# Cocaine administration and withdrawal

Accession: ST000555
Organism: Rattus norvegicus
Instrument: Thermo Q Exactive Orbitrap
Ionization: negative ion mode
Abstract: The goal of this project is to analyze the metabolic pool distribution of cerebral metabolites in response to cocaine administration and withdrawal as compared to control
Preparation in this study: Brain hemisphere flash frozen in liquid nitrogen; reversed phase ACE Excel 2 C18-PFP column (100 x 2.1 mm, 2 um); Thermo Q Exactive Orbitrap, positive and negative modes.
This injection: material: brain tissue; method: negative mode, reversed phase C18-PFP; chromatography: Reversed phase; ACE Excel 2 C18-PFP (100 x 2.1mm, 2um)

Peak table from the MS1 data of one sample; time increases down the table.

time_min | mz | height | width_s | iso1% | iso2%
0.60 | 319.1 | 6.5e3 | 4 | - | -
0.60 | 691.7 | 6.4e3 | 2 | - | -
0.61 | 336.0 | 4.2e4 | 2 | - | -
0.61 | 715.8 | 3.6e4 | 1 | - | -
0.61 | 574.8 | 3.5e4 | 2 | - | -
0.61 | 616.7 | 2.5e4 | 3 | - | -
0.61 | 812.7 | 2.3e4 | 3 | - | -
0.61 | 954.7 | 1.9e4 | 2 | - | -
0.61 | 648.7 | 1.8e4 | 1 | - | -
0.61 | 789.6 | 1.4e4 | 1 | - | -
0.61 | 908.7 | 1.1e4 | 2 | - | -
0.61 | 313.1 | 1.1e4 | 2 | - | -
0.61 | 372.2 | 1.0e4 | 2 | - | -
0.61 | 203.1 | 9.6e3 | 3 | - | -
0.61 | 875.0 | 7.3e3 | 2 | - | -
0.61 | 155.0 | 6.7e3 | 2 | - | -
0.61 | 85.1 | 6.5e3 | 4 | - | -
0.61 | 800.9 | 4.1e4 | 2 | 46 | -
0.61 | 843.8 | 3.6e4 | 2 | - | -
0.61 | 758.3 | 3.2e4 | 5 | - | -
0.61 | 941.9 | 2.9e4 | 2 | - | -
0.61 | 378.0 | 2.9e4 | 2 | - | -
0.61 | 660.1 | 2.8e4 | 3 | - | -
0.61 | 659.5 | 2.6e4 | 3 | - | -
0.61 | 312.0 | 2.4e4 | 2 | - | -
0.61 | 820.8 | 2.4e4 | 2 | 73 | -
0.61 | 355.9 | 2.3e4 | 2 | - | -
0.61 | 856.7 | 2.2e4 | 2 | - | -
0.61 | 758.9 | 2.2e4 | 3 | - | -
0.61 | 660.9 | 2.1e4 | 3 | - | -
0.61 | 855.8 | 1.7e4 | 2 | - | -
0.61 | 853.8 | 1.3e4 | 2 | - | -
0.61 | 589.0 | 9.1e3 | 3 | - | -
0.61 | 735.8 | 8.5e3 | 2 | - | -
0.61 | 949.3 | 8.4e3 | 3 | - | -
0.61 | 525.0 | 7.9e3 | 2 | - | -
0.61 | 264.2 | 6.4e3 | 3 | - | -
0.62 | 928.9 | 4.8e4 | 2 | 31 | 27
0.62 | 745.0 | 4.6e4 | 1 | 72 | -
0.62 | 128.0 | 4.3e4 | 2 | - | -
0.62 | 241.1 | 4.1e4 | 2 | - | -
0.62 | 750.8 | 3.3e4 | 2 | - | -
0.62 | 702.8 | 3.3e4 | 2 | - | -
0.62 | 603.9 | 3.2e4 | 4 | - | -
0.62 | 842.8 | 3.0e4 | 2 | - | -
0.62 | 228.1 | 2.9e4 | 6 | - | -
0.62 | 927.9 | 2.7e4 | 4 | - | -
0.62 | 193.1 | 2.6e4 | 2 | - | -
0.62 | 984.9 | 2.6e4 | 4 | - | -
0.62 | 938.8 | 2.4e4 | 1 | - | -
0.62 | 939.8 | 2.4e4 | 3 | 45 | -
0.62 | 610.0 | 2.4e4 | 3 | - | -
0.62 | 983.9 | 2.3e4 | 4 | - | -
0.62 | 113.0 | 2.1e4 | 3 | - | -
0.62 | 754.1 | 1.9e4 | 2 | - | -
0.62 | 619.0 | 1.7e4 | 2 | - | -
0.62 | 127.2 | 1.2e4 | 2 | - | -
0.62 | 111.1 | 1.2e4 | 2 | - | -
0.62 | 624.8 | 1.1e4 | 3 | - | -
0.62 | 885.0 | 8.9e3 | 4 | - | -
0.62 | 723.9 | 7.9e3 | 2 | - | -
0.62 | 794.0 | 4.7e4 | 1 | - | -
0.62 | 659.0 | 3.7e4 | 2 | - | -
0.62 | 475.8 | 3.6e4 | 2 | - | -
0.62 | 483.9 | 3.3e4 | 2 | - | -
0.62 | 871.9 | 3.3e4 | 2 | - | -
0.62 | 515.7 | 3.2e4 | 2 | 32 | -
0.62 | 830.0 | 3.2e4 | 1 | - | -
0.62 | 976.9 | 3.2e4 | 2 | - | -
0.62 | 257.3 | 3.0e4 | 4 | - | -
0.62 | 478.0 | 2.9e4 | 2 | - | -
0.62 | 666.8 | 2.5e4 | 2 | - | -
0.62 | 850.0 | 2.5e4 | 2 | - | -
0.62 | 581.8 | 2.1e4 | 2 | 45 | -
0.62 | 982.7 | 2.0e4 | 2 | - | -
0.62 | 841.9 | 1.9e4 | 5 | - | -
0.62 | 905.8 | 1.8e4 | 3 | 58 | -
0.62 | 160.1 | 1.8e4 | 3 | - | -
0.62 | 845.9 | 1.8e4 | 2 | 53 | -
0.62 | 148.1 | 1.8e4 | 4 | - | -
0.62 | 254.0 | 1.8e4 | 2 | - | -
0.62 | 369.2 | 1.7e4 | 2 | - | -
0.62 | 295.1 | 1.3e4 | 2 | - | -
0.62 | 891.8 | 1.2e4 | 2 | - | -
0.62 | 316.0 | 1.0e4 | 2 | - | -
0.62 | 807.5 | 8.3e3 | 2 | - | -
0.62 | 992.1 | 8.0e3 | 2 | - | -
0.62 | 256.1 | 7.3e3 | 2 | - | -
0.62 | 900.9 | 7.3e3 | 2 | - | -
0.62 | 190.1 | 6.8e3 | 2 | - | -
0.63 | 541.9 | 4.4e4 | 2 | - | -
0.63 | 154.0 | 4.2e4 | 2 | - | -
0.63 | 302.1 | 3.4e4 | 2 | - | -
0.63 | 839.8 | 3.1e4 | 4 | - | -
0.63 | 201.2 | 2.7e4 | 2 | - | -
0.63 | 463.3 | 2.3e4 | 3 | - | -
0.63 | 999.0 | 7.0e3 | 2 | - | -
0.64 | 447.9 | 2.0e4 | 2 | - | -
0.64 | 339.0 | 1.8e4 | 7 | - | -
0.64 | 158.1 | 1.3e4 | 3 | - | -
0.64 | 649.8 | 2.4e4 | 4 | - | -
0.64 | 303.3 | 2.2e4 | 4 | - | -
0.64 | 449.9 | 2.1e4 | 3 | - | -
0.64 | 641.2 | 1.9e4 | 4 | - | -
0.64 | 454.0 | 1.7e4 | 5 | - | -
0.64 | 764.9 | 1.7e4 | 6 | - | -
0.65 | 224.0 | 4.7e4 | 3 | - | -
0.65 | 208.0 | 4.6e4 | 3 | - | -
0.65 | 313.9 | 4.6e4 | 2 | - | -
0.65 | 271.1 | 4.3e4 | 4 | - | -
0.65 | 292.0 | 4.3e4 | 2 | 33 | -
0.65 | 790.8 | 4.2e4 | 2 | - | -
0.65 | 711.0 | 3.6e4 | 3 | 68 | -
0.65 | 666.2 | 3.3e4 | 4 | - | -
0.65 | 867.7 | 3.0e4 | 3 | - | -
0.65 | 429.8 | 3.0e4 | 2 | - | -
0.65 | 289.0 | 3.0e4 | 3 | - | -
0.65 | 451.9 | 2.9e4 | 2 | - | -
0.65 | 492.0 | 2.9e4 | 3 | - | -
0.65 | 937.9 | 2.8e4 | 3 | - | -
0.65 | 787.6 | 2.8e4 | 2 | - | -
0.65 | 655.1 | 2.8e4 | 2 | - | -
0.65 | 526.0 | 2.8e4 | 5 | - | -
0.65 | 948.0 | 2.7e4 | 4 | - | -
0.65 | 978.8 | 2.7e4 | 4 | - | -
0.65 | 435.1 | 2.7e4 | 4 | - | -
0.65 | 205.0 | 2.6e4 | 3 | - | -
0.65 | 997.3 | 2.5e4 | 3 | - | -
0.65 | 736.0 | 2.5e4 | 4 | - | -
0.65 | 358.0 | 2.5e4 | 2 | - | -
0.65 | 807.0 | 2.5e4 | 4 | - | -
0.65 | 506.8 | 2.4e4 | 4 | - | -
0.65 | 548.9 | 2.4e4 | 4 | - | -
0.65 | 834.9 | 2.3e4 | 4 | - | -
0.65 | 831.7 | 2.3e4 | 3 | 71 | -
0.65 | 760.9 | 2.3e4 | 4 | - | -
0.65 | 725.8 | 2.2e4 | 4 | - | -
0.65 | 829.1 | 2.2e4 | 4 | - | -
0.65 | 614.0 | 2.1e4 | 5 | - | -
0.65 | 766.2 | 2.1e4 | 4 | - | -
0.65 | 266.2 | 2.1e4 | 4 | - | -
0.65 | 465.9 | 2.1e4 | 3 | - | -
0.65 | 753.0 | 2.1e4 | 2 | - | -
0.65 | 574.8 | 2.1e4 | 4 | - | -
0.65 | 198.1 | 2.0e4 | 2 | - | -
0.65 | 989.9 | 2.0e4 | 6 | - | -
0.65 | 498.8 | 2.0e4 | 3 | - | -
0.65 | 796.9 | 2.0e4 | 3 | - | -
0.65 | 230.1 | 1.9e4 | 2 | - | -
0.65 | 934.8 | 1.9e4 | 3 | 89 | -
0.65 | 429.0 | 1.9e4 | 5 | - | -
0.65 | 806.0 | 1.9e4 | 4 | - | -
0.65 | 432.9 | 1.9e4 | 4 | - | -
0.65 | 223.0 | 1.8e4 | 5 | - | -
0.65 | 915.1 | 1.8e4 | 5 | - | -
0.65 | 456.8 | 1.8e4 | 3 | - | -
0.65 | 673.1 | 1.8e4 | 1 | - | -
0.65 | 638.9 | 1.8e4 | 4 | - | -
0.65 | 455.9 | 1.7e4 | 5 | - | -
0.65 | 722.6 | 1.7e4 | 2 | - | -
0.65 | 679.9 | 1.7e4 | 4 | - | -
0.65 | 570.8 | 1.7e4 | 2 | - | -
0.65 | 705.0 | 1.7e4 | 2 | - | -
0.65 | 905.2 | 1.7e4 | 3 | - | -
0.65 | 392.0 | 1.7e4 | 2 | - | -
0.65 | 922.0 | 1.7e4 | 5 | - | -
0.65 | 272.1 | 1.6e4 | 2 | - | -
0.65 | 952.9 | 1.6e4 | 4 | - | -
0.65 | 513.7 | 1.6e4 | 5 | - | -
0.65 | 414.9 | 1.5e4 | 5 | - | -
0.65 | 771.9 | 1.3e4 | 4 | - | -
0.65 | 957.5 | 1.3e4 | 4 | - | -
0.66 | 382.8 | 5.2e4 | 2 | - | -
0.66 | 588.7 | 4.3e4 | 3 | 49 | -
0.66 | 388.9 | 3.9e4 | 3 | - | -
0.66 | 351.9 | 3.9e4 | 2 | - | -
0.66 | 251.0 | 3.8e4 | 4 | - | -
0.66 | 837.7 | 3.8e4 | 3 | 65 | -
0.66 | 329.9 | 3.8e4 | 2 | - | -
0.66 | 755.1 | 3.2e4 | 4 | - | -
0.66 | 775.1 | 3.1e4 | 2 | - | -
0.66 | 450.9 | 3.0e4 | 2 | - | -
0.66 | 488.9 | 3.0e4 | 2 | - | -
0.66 | 871.9 | 2.9e4 | 2 | - | -
0.66 | 544.9 | 2.9e4 | 2 | - | -
0.66 | 466.9 | 2.7e4 | 2 | - | -
0.66 | 664.6 | 2.7e4 | 2 | - | -
0.66 | 488.1 | 2.7e4 | 3 | - | -
0.66 | 600.9 | 2.6e4 | 3 | - | -
0.66 | 807.9 | 2.6e4 | 2 | - | -
0.66 | 681.0 | 2.6e4 | 2 | 58 | -
0.66 | 377.0 | 2.6e4 | 4 | - | -
0.66 | 688.8 | 2.5e4 | 3 | - | -
0.66 | 523.9 | 2.5e4 | 3 | - | -
0.66 | 810.8 | 2.4e4 | 3 | - | -
0.66 | 897.5 | 2.3e4 | 3 | - | -
0.66 | 977.7 | 2.3e4 | 2 | - | -
0.66 | 880.9 | 2.3e4 | 4 | 84 | -
0.66 | 946.8 | 2.3e4 | 3 | - | -
0.66 | 575.9 | 2.2e4 | 2 | - | -
0.66 | 943.8 | 2.2e4 | 2 | - | -
0.66 | 497.8 | 2.1e4 | 3 | - | -
0.66 | 510.9 | 2.1e4 | 3 | - | -
0.66 | 529.9 | 2.1e4 | 3 | - | -
0.66 | 504.9 | 2.1e4 | 5 | - | -
0.66 | 557.7 | 2.1e4 | 3 | 57 | -
0.66 | 668.3 | 2.1e4 | 3 | - | -
0.66 | 840.9 | 2.0e4 | 4 | - | -
0.66 | 508.1 | 2.0e4 | 2 | - | -
0.66 | 794.7 | 2.0e4 | 6 | - | -
0.66 | 812.7 | 2.0e4 | 4 | - | -
0.66 | 708.9 | 1.9e4 | 3 | - | -
0.66 | 793.1 | 1.9e4 | 3 | - | -
0.66 | 288.0 | 1.9e4 | 4 | - | -
0.66 | 860.7 | 1.9e4 | 3 | - | -
0.66 | 893.7 | 1.8e4 | 2 | - | -
0.66 | 864.0 | 1.8e4 | 4 | 63 | -
0.66 | 504.0 | 1.8e4 | 4 | - | -
0.66 | 564.0 | 1.8e4 | 4 | - | -
0.66 | 295.9 | 1.8e4 | 2 | - | -
0.66 | 733.0 | 1.8e4 | 3 | - | -
0.66 | 603.0 | 1.7e4 | 4 | - | -
0.66 | 626.8 | 1.7e4 | 4 | - | -
0.66 | 730.7 | 1.7e4 | 6 | - | -
0.66 | 769.8 | 1.7e4 | 4 | - | -
0.66 | 715.4 | 1.7e4 | 3 | - | -
0.66 | 987.9 | 1.6e4 | 3 | - | -
0.66 | 884.7 | 1.6e4 | 3 | - | -
0.66 | 776.8 | 1.6e4 | 3 | - | -
0.66 | 464.9 | 1.6e4 | 4 | - | -
0.66 | 572.7 | 1.5e4 | 4 | - | -
0.66 | 535.9 | 1.5e4 | 3 | - | -
0.66 | 530.9 | 1.5e4 | 4 | - | -
0.66 | 357.0 | 1.5e4 | 2 | - | -
0.66 | 418.0 | 1.5e4 | 4 | - | -
0.66 | 723.1 | 1.5e4 | 3 | - | -
0.66 | 153.0 | 1.4e4 | 4 | - | -
0.66 | 909.8 | 1.4e4 | 3 | - | -
0.66 | 930.3 | 1.4e4 | 4 | - | -
0.66 | 759.8 | 1.3e4 | 6 | - | -
0.66 | 966.9 | 1.2e4 | 4 | - | -
0.66 | 537.9 | 1.2e4 | 5 | - | -
0.66 | 920.3 | 1.1e4 | 4 | - | -
0.66 | 282.9 | 5.2e4 | 3 | - | -
0.66 | 304.1 | 4.9e4 | 3 | - | -
0.66 | 311.1 | 4.7e4 | 2 | 31 | -
0.66 | 472.8 | 3.7e4 | 3 | - | -
0.66 | 291.1 | 3.1e4 | 3 | - | -
0.66 | 981.8 | 2.9e4 | 4 | - | -
0.66 | 985.8 | 2.8e4 | 2 | - | -
0.66 | 808.8 | 2.8e4 | 3 | 65 | -
0.66 | 422.0 | 2.7e4 | 3 | - | -
0.66 | 854.8 | 2.6e4 | 3 | - | -
0.66 | 324.0 | 2.6e4 | 4 | - | -
0.66 | 556.7 | 2.6e4 | 2 | - | -
0.66 | 728.3 | 2.6e4 | 2 | 68 | -
0.66 | 458.0 | 2.4e4 | 4 | 49 | -
0.66 | 545.8 | 2.4e4 | 4 | - | -
0.66 | 684.0 | 2.4e4 | 2 | - | -
0.66 | 313.1 | 2.4e4 | 2 | - | -
0.66 | 803.9 | 2.3e4 | 5 | - | -
0.66 | 827.7 | 2.3e4 | 2 | - | -
0.66 | 645.9 | 2.3e4 | 3 | - | -
0.66 | 433.9 | 2.3e4 | 3 | - | -
0.66 | 777.9 | 2.3e4 | 5 | - | -
0.66 | 409.1 | 2.2e4 | 3 | - | -
0.66 | 887.0 | 2.1e4 | 2 | - | -
0.66 | 489.9 | 2.1e4 | 2 | - | -
0.66 | 795.8 | 2.1e4 | 4 | - | -
0.66 | 973.4 | 2.0e4 | 2 | - | -
0.66 | 727.2 | 1.9e4 | 4 | - | -
0.66 | 384.8 | 1.9e4 | 3 | - | -
0.66 | 700.8 | 1.9e4 | 3 | - | -
0.66 | 517.6 | 1.9e4 | 4 | - | -
0.66 | 742.9 | 1.8e4 | 3 | - | -
0.66 | 684.9 | 1.8e4 | 2 | 61 | -
0.66 | 390.0 | 1.8e4 | 3 | - | -
0.66 | 532.9 | 1.8e4 | 5 | - | -
0.66 | 273.1 | 1.8e4 | 6 | - | -
0.66 | 508.9 | 1.7e4 | 2 | - | -
0.66 | 823.9 | 1.7e4 | 3 | - | -
0.66 | 569.9 | 1.7e4 | 4 | - | -
0.66 | 926.0 | 1.7e4 | 4 | - | -
0.66 | 468.1 | 1.7e4 | 3 | - | -
0.66 | 888.9 | 1.7e4 | 5 | - | -
0.66 | 595.7 | 1.6e4 | 2 | - | -
0.66 | 657.3 | 1.6e4 | 3 | - | -
0.66 | 599.8 | 1.5e4 | 3 | - | -
0.66 | 679.0 | 1.5e4 | 3 | - | -
0.66 | 585.6 | 1.5e4 | 4 | - | -
0.66 | 594.8 | 1.5e4 | 3 | - | -
0.66 | 867.0 | 1.5e4 | 3 | - | -
0.66 | 623.9 | 1.5e4 | 4 | - | -
0.66 | 507.8 | 1.4e4 | 4 | - | -
0.66 | 212.1 | 1.4e4 | 2 | - | -
0.66 | 631.1 | 1.4e4 | 4 | - | -
0.66 | 806.5 | 1.4e4 | 3 | - | -
0.66 | 163.1 | 1.4e4 | 4 | - | -
0.66 | 572.0 | 1.3e4 | 5 | - | -
0.66 | 705.7 | 1.2e4 | 4 | - | -
0.66 | 533.8 | 1.1e4 | 2 | - | -
0.67 | 441.9 | 4.9e4 | 3 | - | -
0.67 | 398.2 | 4.5e4 | 2 | - | -
0.67 | 252.0 | 4.3e4 | 3 | 25 | -
0.67 | 619.7 | 4.2e4 | 3 | 42 | -
0.67 | 284.0 | 3.8e4 | 3 | - | -
0.67 | 415.9 | 3.8e4 | 2 | - | -
0.67 | 200.8 | 3.7e4 | 3 | - | -
0.67 | 907.4 | 3.3e4 | 2 | - | -
0.67 | 321.1 | 3.2e4 | 3 | - | -
0.67 | 814.1 | 3.1e4 | 4 | - | -
0.67 | 876.8 | 2.9e4 | 4 | - | -
0.67 | 647.7 | 2.9e4 | 3 | 62 | -
0.67 | 407.9 | 2.8e4 | 2 | - | -
0.67 | 890.6 | 2.8e4 | 2 | - | -
0.67 | 988.8 | 2.7e4 | 4 | - | -
0.67 | 431.8 | 2.7e4 | 2 | - | -
0.67 | 269.0 | 2.6e4 | 3 | - | -
0.67 | 407.0 | 2.6e4 | 4 | - | -
0.67 | 369.0 | 2.5e4 | 4 | - | -
0.67 | 553.6 | 2.5e4 | 3 | - | -
0.67 | 933.9 | 2.4e4 | 2 | - | -
0.67 | 879.2 | 2.4e4 | 2 | - | -
0.67 | 886.3 | 2.4e4 | 3 | - | -
0.67 | 921.2 | 2.3e4 | 3 | - | -
0.67 | 275.2 | 2.3e4 | 4 | - | -
0.67 | 743.9 | 2.2e4 | 3 | - | -
0.67 | 652.0 | 2.2e4 | 4 | - | -
0.67 | 913.6 | 2.2e4 | 3 | - | -
0.67 | 990.9 | 2.2e4 | 3 | - | -
0.67 | 549.9 | 2.2e4 | 7 | 55 | -
0.67 | 932.8 | 2.1e4 | 5 | - | -
0.67 | 827.2 | 2.1e4 | 4 | - | -
0.67 | 633.9 | 2.1e4 | 2 | - | -
0.67 | 491.0 | 2.1e4 | 5 | - | -
0.67 | 724.9 | 2.1e4 | 4 | - | -
0.67 | 527.0 | 2.1e4 | 4 | - | -
0.67 | 801.5 | 2.0e4 | 3 | - | -
0.67 | 958.5 | 2.0e4 | 3 | - | -
0.67 | 760.4 | 2.0e4 | 2 | - | -
0.67 | 823.2 | 2.0e4 | 4 | - | -
0.67 | 980.3 | 2.0e4 | 6 | - | -
0.67 | 449.0 | 1.9e4 | 4 | - | -
0.67 | 770.8 | 1.9e4 | 4 | - | -
0.67 | 369.9 | 1.9e4 | 2 | - | -
0.67 | 972.4 | 1.8e4 | 3 | - | -
0.67 | 438.9 | 1.8e4 | 5 | - | -
0.67 | 779.9 | 1.8e4 | 4 | - | -
0.67 | 380.0 | 1.8e4 | 3 | - | -
0.67 | 425.9 | 1.7e4 | 3 | - | -
0.67 | 667.4 | 1.6e4 | 3 | - | -
0.67 | 611.8 | 1.6e4 | 5 | - | -
0.67 | 206.9 | 1.6e4 | 3 | - | -
0.67 | 983.2 | 1.6e4 | 3 | - | -
0.67 | 784.1 | 1.5e4 | 4 | - | -
0.67 | 483.3 | 1.5e4 | 4 | - | -
0.67 | 967.9 | 1.5e4 | 4 | - | -
0.67 | 631.9 | 1.4e4 | 7 | - | -
0.67 | 527.9 | 1.4e4 | 5 | - | -
0.67 | 757.9 | 1.4e4 | 6 | - | -
0.67 | 699.9 | 1.4e4 | 4 | - | -
0.67 | 579.6 | 1.4e4 | 4 | - | -
0.67 | 583.9 | 1.3e4 | 5 | - | -
0.67 | 717.5 | 1.2e4 | 3 | - | -
0.67 | 542.7 | 1.2e4 | 4 | - | -
0.67 | 290.1 | 1.1e4 | 6 | - | -
0.68 | 442.9 | 4.6e4 | 3 | - | -
0.68 | 268.0 | 4.4e4 | 3 | - | -
0.68 | 331.1 | 4.3e4 | 4 | - | -
0.68 | 402.1 | 4.0e4 | 3 | - | -
0.68 | 270.0 | 3.7e4 | 3 | - | -
0.68 | 410.1 | 3.5e4 | 2 | - | -
0.68 | 411.0 | 3.3e4 | 3 | - | -
0.68 | 219.0 | 2.9e4 | 2 | - | -
0.68 | 387.1 | 2.7e4 | 2 | - | -
0.68 | 226.0 | 2.5e4 | 2 | - | -
0.68 | 872.9 | 2.5e4 | 4 | 61 | -
0.68 | 622.0 | 2.4e4 | 3 | - | -
0.68 | 262.1 | 2.3e4 | 2 | - | -
0.68 | 738.1 | 2.2e4 | 3 | 58 | -
0.68 | 880.1 | 2.2e4 | 4 | - | -
0.68 | 915.7 | 2.1e4 | 4 | - | -
0.68 | 418.9 | 2.1e4 | 4 | - | -
0.68 | 598.6 | 2.0e4 | 4 | - | -
0.68 | 696.4 | 2.0e4 | 4 | - | -
0.68 | 906.2 | 1.7e4 | 2 | - | -
0.68 | 511.9 | 1.7e4 | 4 | - | -
0.68 | 614.8 | 1.7e4 | 4 | - | -
0.68 | 809.4 | 1.6e4 | 2 | - | -
0.68 | 607.9 | 1.5e4 | 4 | - | -
0.68 | 239.1 | 1.5e4 | 4 | - | -
0.68 | 857.4 | 1.4e4 | 3 | - | -
0.68 | 521.7 | 1.4e4 | 4 | - | -
0.68 | 750.6 | 1.3e4 | 3 | - | -
0.68 | 537.0 | 1.3e4 | 3 | - | -
0.68 | 601.9 | 1.2e4 | 5 | - | -
0.68 | 202.2 | 1.1e4 | 5 | - | -
0.68 | 90.1 | 5.0e4 | 2 | - | -
0.68 | 123.1 | 4.9e4 | 2 | - | -
0.68 | 402.9 | 4.8e4 | 3 | - | -
